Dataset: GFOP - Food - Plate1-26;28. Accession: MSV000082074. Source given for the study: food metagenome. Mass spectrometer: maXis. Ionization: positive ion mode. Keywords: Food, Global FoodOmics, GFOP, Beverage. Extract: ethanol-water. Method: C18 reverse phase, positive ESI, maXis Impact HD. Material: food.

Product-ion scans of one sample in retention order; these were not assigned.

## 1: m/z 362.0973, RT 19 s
85.029|13.48;127.038|26.88;145.049|15.33;158.997|9.25;170.994|9.47;185.041|22.14;203.052|100.00;219.017|10.37;261.029|16.64;279.039|8.99.

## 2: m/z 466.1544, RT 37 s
181.071|23.94;237.032|4.59;255.033|2.49;273.052|6.89;317.084|2.46;399.091|3.75;403.105|2.98;417.097|9.28;419.152|3.11;466.154|100.00.

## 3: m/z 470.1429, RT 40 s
138.067|7.76;181.072|100.00;182.074|9.29;237.029|10.68;255.041|16.09;273.051|26.00;399.084|12.57;403.103|4.78;417.094|39.28;418.098|7.98.

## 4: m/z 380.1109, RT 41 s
138.066|17.33;181.072|100.00;182.076|8.45;203.054|62.16;219.018|11.10;221.066|8.63;237.029|20.26;255.039|34.91;273.050|35.52;274.052|7.60.

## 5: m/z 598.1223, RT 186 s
123.043|21.47;139.039|66.80;165.055|12.87;291.087|100.00;292.087|11.65;313.067|12.77;319.065|9.73;328.071|5.86;347.042|17.44;365.055|10.72.

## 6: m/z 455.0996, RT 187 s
123.040|5.75;139.039|100.00;140.043|7.87;179.001|5.35;197.012|6.82;227.021|8.91;245.030|4.70;329.032|9.71;347.041|24.46;365.057|12.41.

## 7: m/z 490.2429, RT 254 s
123.043|10.19;139.037|12.46;147.044|12.22;151.038|70.90;152.042|9.18;165.055|15.01;207.100|53.47;208.100|6.92;303.086|100.00;304.087|28.78.

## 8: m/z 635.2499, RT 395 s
337.208|3.35;455.188|32.79;455.690|5.76;456.194|6.82;473.198|100.00;474.202|26.37;475.204|6.35;635.252|9.62.

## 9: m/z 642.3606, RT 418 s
122.061|9.70;140.070|8.57;152.071|13.31;188.092|39.40;206.101|10.87;339.290|100.00;340.291|16.91;540.311|14.29;558.318|35.74;559.321|11.18.

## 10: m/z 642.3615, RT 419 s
140.069|9.36;152.068|9.97;188.090|44.38;206.102|9.90;294.075|8.67;339.289|100.00;340.293|28.69;540.305|7.98;558.322|50.15;559.318|11.86.

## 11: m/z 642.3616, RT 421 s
140.069|7.89;188.091|42.33;206.100|6.69;220.039|11.80;294.071|13.11;339.288|100.00;340.292|27.64;540.306|14.69;558.318|29.05;559.320|13.17.

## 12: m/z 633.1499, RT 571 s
223.062|3.35;225.050|1.94;300.064|1.85;301.061|2.12;355.070|4.43;356.070|3.59;357.070|6.56;358.067|2.63;373.096|1.43;633.149|100.00.

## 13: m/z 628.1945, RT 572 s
223.063|52.44;225.042|21.61;281.053|13.94;285.008|35.45;299.062|50.98;355.069|100.00;356.070|38.09;357.069|20.25;359.029|25.15;371.100|15.39.

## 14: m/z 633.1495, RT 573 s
223.065|4.94;225.039|3.11;242.848|3.14;299.060|4.64;300.059|2.73;355.067|3.62;357.070|4.55;359.071|3.09;360.032|2.85;633.149|100.00.

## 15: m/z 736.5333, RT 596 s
736.533|100.00.

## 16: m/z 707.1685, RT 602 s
223.062|1.93;299.065|2.54;355.070|2.33;356.076|1.38;357.067|3.07;359.029|1.30;361.026|1.56;373.103|1.81;431.089|1.38;707.168|100.00.

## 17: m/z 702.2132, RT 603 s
223.062|47.27;225.044|23.86;281.049|17.93;285.010|26.10;299.063|47.34;355.069|100.00;356.070|31.49;359.025|51.17;371.103|26.71;429.089|31.10.

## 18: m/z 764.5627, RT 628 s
482.303|0.67;764.565|100.00.

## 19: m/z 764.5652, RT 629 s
284.820|1.95;764.565|100.00.

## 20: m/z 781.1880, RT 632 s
284.810|5.79;299.064|3.63;355.070|6.62;356.080|5.19;357.069|7.54;361.024|5.70;410.769|4.37;781.188|100.00.

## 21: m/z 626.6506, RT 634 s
190.903|14.92;208.909|3.93;394.973|4.44;541.014|11.96;542.008|6.96;559.016|6.79;622.033|7.18;623.031|100.00;624.033|71.09;625.040|6.37.

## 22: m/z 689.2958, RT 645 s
190.903|13.24;299.220|4.75;321.207|4.98;355.285|8.26;377.270|5.73;383.314|13.05;405.296|6.34;521.382|100.00;522.385|34.40;523.395|8.03.

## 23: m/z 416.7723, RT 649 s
150.067|16.89;151.075|100.00;152.080|15.61;164.080|4.27;177.092|5.67;191.106|22.41.

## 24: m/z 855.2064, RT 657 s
223.060|4.08;285.010|5.19;299.061|6.94;355.071|14.67;356.069|11.91;357.069|10.19;359.025|5.55;371.102|5.05;372.107|4.04;855.205|100.00.

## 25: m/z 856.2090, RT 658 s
190.903|8.32;299.062|4.63;301.061|4.81;355.079|3.18;356.071|4.45;357.067|8.39;359.036|3.55;360.021|3.62;361.036|4.05;856.207|100.00.

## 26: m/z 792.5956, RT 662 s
190.900|4.21;792.595|100.00.

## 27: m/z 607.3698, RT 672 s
80.949|17.96;82.946|8.45;327.247|8.11;349.227|5.52;355.281|7.96;383.319|7.31;411.350|5.67;549.414|100.00;550.418|28.10.

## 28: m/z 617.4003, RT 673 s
315.057|16.75;333.068|100.00;334.070|15.64;335.065|31.64;521.225|98.29;522.227|34.81;523.222|38.21;540.005|18.57;549.417|12.49;577.290|9.86.

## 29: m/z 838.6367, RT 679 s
838.638|100.00.

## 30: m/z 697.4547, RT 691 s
80.948|24.11;158.961|7.21;639.496|100.00;640.498|37.77;641.497|7.48.

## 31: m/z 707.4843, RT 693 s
90.977|5.57;639.496|100.00;640.499|39.40;641.500|11.19;705.797|3.23.

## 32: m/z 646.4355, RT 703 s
355.285|13.16;377.268|5.80;383.318|4.21;411.348|4.74;439.380|7.33;461.360|3.70;577.445|100.00;578.448|32.71;579.449|7.26.

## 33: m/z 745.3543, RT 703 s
355.283|10.15;377.266|7.07;439.379|6.18;461.358|4.41;577.443|100.00;578.445|33.62;579.449|7.21.

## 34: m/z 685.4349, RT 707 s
685.435|100.00.

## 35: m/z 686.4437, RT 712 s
216.920|4.21;670.772|4.21;671.117|7.20;671.457|6.02;686.449|100.00.

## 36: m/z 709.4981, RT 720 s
641.509|100.00;642.513|47.53;643.513|11.71;705.802|3.87;706.127|3.31;706.462|4.44.

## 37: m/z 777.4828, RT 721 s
158.962|4.33;641.508|100.00;642.514|44.87;643.512|11.60;710.556|3.24.

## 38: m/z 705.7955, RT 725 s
641.511|36.11;642.519|6.99;690.119|4.92;690.462|4.97;705.798|100.00.

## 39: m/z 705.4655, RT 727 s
90.980|4.14;641.511|100.00;642.510|19.18;690.137|5.44;690.801|3.66;705.464|69.82.

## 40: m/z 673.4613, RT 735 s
383.312|12.60;405.295|12.54;411.346|3.76;433.331|3.18;439.379|5.57;461.361|4.97;605.475|100.00;606.477|42.24;607.480|8.12.

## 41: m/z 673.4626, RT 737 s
383.318|11.46;405.296|9.45;439.380|3.82;461.363|5.47;605.475|100.00;606.479|39.21;607.482|5.75.

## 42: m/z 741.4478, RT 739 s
383.311|15.67;405.285|5.39;439.385|5.74;605.475|100.00;606.480|30.71;607.481|8.44.

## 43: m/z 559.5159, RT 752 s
559.415|3.81;559.517|100.00.

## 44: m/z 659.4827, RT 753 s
179.141|4.93;591.495|100.00;592.495|43.80;593.501|11.00.

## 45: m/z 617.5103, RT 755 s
413.973|9.26;455.987|7.21;477.988|5.75;540.014|14.36;615.588|12.43;617.510|100.00.

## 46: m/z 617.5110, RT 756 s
393.975|6.20;477.984|7.88;540.004|14.34;617.512|100.00.

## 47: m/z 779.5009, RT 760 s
90.976|3.47;158.963|5.97;643.528|100.00;644.531|50.39;645.534|10.38.

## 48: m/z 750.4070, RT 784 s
709.380|100.00;710.383|47.95;711.380|48.78;712.382|17.38.

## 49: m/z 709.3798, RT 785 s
158.964|4.66;705.796|4.57;709.381|100.00.

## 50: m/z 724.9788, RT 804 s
582.024|5.94;602.023|7.99;681.954|9.55;683.959|6.40;701.963|100.00;702.959|9.97;703.960|40.67;711.956|17.09;713.957|8.29;724.979|6.03.

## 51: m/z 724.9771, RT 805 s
582.017|9.25;602.022|4.88;681.954|13.60;683.957|4.58;701.961|100.00;702.962|15.04;703.960|37.40;711.951|8.93;713.956|5.35;724.977|5.02.
